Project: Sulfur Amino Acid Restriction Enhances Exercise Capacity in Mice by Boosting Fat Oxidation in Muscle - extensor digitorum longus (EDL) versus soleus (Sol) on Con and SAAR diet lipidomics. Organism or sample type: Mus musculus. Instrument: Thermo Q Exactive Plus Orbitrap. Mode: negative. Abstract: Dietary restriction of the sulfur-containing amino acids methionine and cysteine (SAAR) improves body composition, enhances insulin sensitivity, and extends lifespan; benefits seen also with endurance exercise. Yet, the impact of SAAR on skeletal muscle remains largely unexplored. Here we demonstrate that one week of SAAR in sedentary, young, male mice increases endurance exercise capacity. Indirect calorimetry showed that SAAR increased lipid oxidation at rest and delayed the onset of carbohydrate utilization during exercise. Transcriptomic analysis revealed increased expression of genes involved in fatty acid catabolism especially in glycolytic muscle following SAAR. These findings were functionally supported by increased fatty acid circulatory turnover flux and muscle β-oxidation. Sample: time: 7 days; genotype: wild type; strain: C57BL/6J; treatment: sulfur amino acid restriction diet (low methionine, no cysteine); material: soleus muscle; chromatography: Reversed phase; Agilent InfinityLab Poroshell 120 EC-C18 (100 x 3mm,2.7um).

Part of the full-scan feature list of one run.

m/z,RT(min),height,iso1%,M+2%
428.336,8.54,2.4e5,45,-
598.373,8.54,2.3e5,-,-
269.155,8.54,1.9e5,-,-
687.412,8.56,5.4e5,49,-
662.366,8.56,3.6e5,27,-
525.416,8.56,2.9e5,-,-
506.326,8.56,2.7e5,52,-
750.408,8.56,2.0e5,-,-
556.319,8.56,1.8e5,-,-
305.176,8.56,1.5e5,-,-
391.284,8.59,2.7e5,-,-
460.283,8.59,2.2e5,-,-
961.549,8.59,1.6e5,-,-
562.315,8.59,1.6e5,-,-
351.291,8.61,4.2e5,23,-
669.401,8.61,1.6e5,-,-
608.358,8.61,1.4e5,-,-
425.365,8.61,1.4e5,-,-
578.311,8.61,1.3e5,-,-
395.244,8.63,4.3e5,27,-
291.197,8.63,2.5e5,-,-
264.161,8.63,1.7e5,-,-
472.328,8.63,1.4e5,-,-
355.322,8.66,6.3e5,29,-
341.270,8.66,6.1e5,21,-
445.309,8.66,1.7e5,-,-
982.478,8.66,1.5e5,56,-
289.181,8.66,1.2e5,-,-
205.160,8.68,5.5e5,15,-
671.417,8.68,3.4e5,44,-
960.546,8.68,2.8e5,-,-
493.390,8.68,2.5e5,39,-
478.294,8.70,7.7e5,27,-
333.244,8.70,5.5e5,21,-
223.170,8.70,4.9e5,-,-
538.352,8.70,4.8e5,32,-
707.395,8.70,2.0e5,-,-
506.289,8.70,2.0e5,-,-
734.413,8.70,1.4e5,-,-
540.368,8.73,3.6e5,-,-
473.341,8.73,1.6e5,-,-
717.422,8.73,1.4e5,-,-
389.283,8.73,1.3e5,-,-
255.116,8.73,1.3e5,-,-
497.385,8.75,8.9e5,31,-
365.233,8.75,7.5e5,25,-
568.362,8.75,5.9e5,34,-
353.174,8.75,5.3e5,27,-
355.228,8.75,4.5e5,27,-
585.218,8.75,3.1e5,39,-
678.400,8.75,1.4e5,-,-
295.189,8.75,1.3e5,-,-
932.477,8.75,1.3e5,-,-
380.223,8.77,6.6e5,27,32
301.217,8.77,3.5e5,20,-
333.220,8.77,3.3e5,-,-
301.181,8.77,2.0e5,-,-
934.493,8.77,1.9e5,58,-
944.551,8.77,1.5e5,55,-
247.170,8.80,6.1e5,18,-
220.147,8.80,5.3e5,-,-
426.359,8.80,4.4e5,32,-
413.210,8.80,3.6e5,25,31
236.106,8.80,3.2e5,-,-
200.174,8.80,3.0e5,-,-
231.175,8.80,3.0e5,-,-
918.498,8.80,2.8e5,55,-
568.384,8.80,2.6e5,37,-
442.390,8.80,2.6e5,-,-
281.174,8.80,2.4e5,-,-
297.406,8.80,2.2e5,-,-
275.165,8.80,1.7e5,-,-
459.237,8.80,1.6e5,-,-
219.139,8.80,1.5e5,-,-
916.482,8.80,1.3e5,-,-
382.369,8.80,1.3e5,-,-
467.374,8.82,1.1e6,30,-
351.216,8.82,3.6e5,-,-
950.489,8.82,3.5e5,54,-
401.231,8.82,2.6e5,-,-
530.370,8.82,2.0e5,-,-
225.223,8.82,1.9e5,-,-
435.348,8.82,1.3e5,-,-
386.092,8.84,9.3e5,22,32
355.286,8.84,5.0e5,24,-
423.348,8.84,4.9e5,28,-
427.307,8.84,3.8e5,30,-
567.427,8.84,2.7e5,36,-
724.405,8.84,2.5e5,40,-
235.134,8.84,2.4e5,-,-
803.459,8.84,2.3e5,60,-
606.378,8.84,1.6e5,-,-
369.338,8.84,1.4e5,-,-
237.186,8.87,4.0e5,-,-
316.147,8.87,2.2e5,-,-
435.311,8.87,1.8e5,-,-
581.443,8.87,1.4e5,-,-
436.284,8.89,1.1e6,27,-
439.380,8.89,8.1e5,33,-
349.242,8.89,4.0e5,16,-
722.426,8.89,2.6e5,45,-
291.161,8.89,1.9e5,-,-
502.375,8.89,1.6e5,-,-
709.011,8.89,1.3e5,-,-
540.243,8.91,9.5e5,42,32
567.262,8.91,3.5e5,46,-
678.981,8.91,1.7e5,-,-
900.487,8.91,1.6e5,62,-
371.223,8.91,1.4e5,-,-
327.291,8.94,3.4e5,-,-
762.457,8.94,1.7e5,-,-
738.421,8.94,1.5e5,-,-
355.205,8.96,4.4e5,23,33
388.156,8.96,3.1e5,27,-
512.396,8.98,7.6e5,33,-
622.374,8.98,2.3e5,40,-
289.218,9.01,4.6e5,20,-
902.503,9.01,1.9e5,51,-
620.358,9.01,1.4e5,-,-
754.453,9.01,1.4e5,40,-
297.079,9.01,1.3e5,-,-
671.418,9.03,4.8e5,46,-
313.181,9.03,4.0e5,23,-
721.373,9.03,3.5e5,44,32
223.029,9.03,2.6e5,-,-
884.493,9.03,1.6e5,-,-
777.445,9.03,1.3e5,56,-
707.395,9.03,1.3e5,-,-
685.396,9.05,1.1e6,42,12
347.154,9.05,5.2e5,22,-
295.171,9.05,3.2e5,21,-
481.390,9.05,2.4e5,-,-
748.393,9.05,2.1e5,45,-
343.286,9.05,1.7e5,-,-
698.426,9.05,1.6e5,-,-
353.232,9.05,1.4e5,-,-
666.400,9.08,5.3e5,39,-
343.228,9.08,4.9e5,23,-
485.312,9.08,2.4e5,31,-
328.258,9.08,1.6e5,-,-
684.410,9.08,1.3e5,-,-
636.353,9.08,1.3e5,-,-
287.202,9.08,1.2e5,-,-
239.202,9.10,1.2e6,19,-
462.300,9.10,9.4e5,32,-
351.291,9.10,8.5e5,22,-
321.207,9.10,5.0e5,21,-
449.328,9.10,4.5e5,33,-
397.333,9.10,3.5e5,-,-
449.364,9.10,3.3e5,34,-
580.327,9.10,2.2e5,-,-
839.436,9.10,1.5e5,48,-
652.384,9.12,8.5e5,34,-
595.459,9.12,1.4e5,-,-
866.452,9.12,1.4e5,49,-
327.254,9.15,7.6e5,-,-
583.458,9.15,1.5e5,39,-
225.186,9.17,1.1e6,16,-
785.449,9.17,2.5e5,50,-
845.470,9.17,2.1e5,67,-
355.228,9.17,1.9e5,-,-
347.259,9.17,1.6e5,-,-
479.229,9.17,1.3e5,-,-
558.334,9.19,6.9e5,29,33
692.415,9.19,6.5e5,37,-
437.364,9.19,5.2e5,36,-
596.357,9.19,3.8e5,39,-
455.375,9.19,3.3e5,37,-
465.395,9.19,3.0e5,35,-
568.363,9.19,2.8e5,39,-
425.219,9.19,2.7e5,27,-
746.384,9.19,2.7e5,36,-
585.352,9.19,2.4e5,-,-
848.445,9.19,2.3e5,42,-
582.826,9.19,2.0e5,-,-
249.186,9.19,1.8e5,-,-
581.941,9.19,1.6e5,-,-
821.425,9.19,1.5e5,-,-
640.338,9.19,1.4e5,-,-
289.145,9.19,1.4e5,-,-
820.608,9.19,1.4e5,-,-
564.331,9.22,9.9e5,29,-
383.353,9.22,8.7e5,22,-
341.270,9.22,6.4e5,23,-
453.395,9.22,4.5e5,30,-
495.406,9.22,4.0e5,36,-
326.270,9.22,3.9e5,-,-
440.383,9.22,2.0e5,-,-
291.161,9.22,1.8e5,-,-
469.390,9.24,4.5e5,33,-
483.406,9.24,3.1e5,-,-
463.380,9.24,2.0e5,35,-
344.260,9.24,1.4e5,-,-
379.322,9.27,1.0e6,28,-
283.228,9.27,9.5e5,20,-
413.291,9.27,4.5e5,23,-
479.411,9.27,3.0e5,30,-
484.305,9.27,1.6e5,-,-
708.410,9.27,1.3e5,-,-
648.389,9.27,1.3e5,-,-
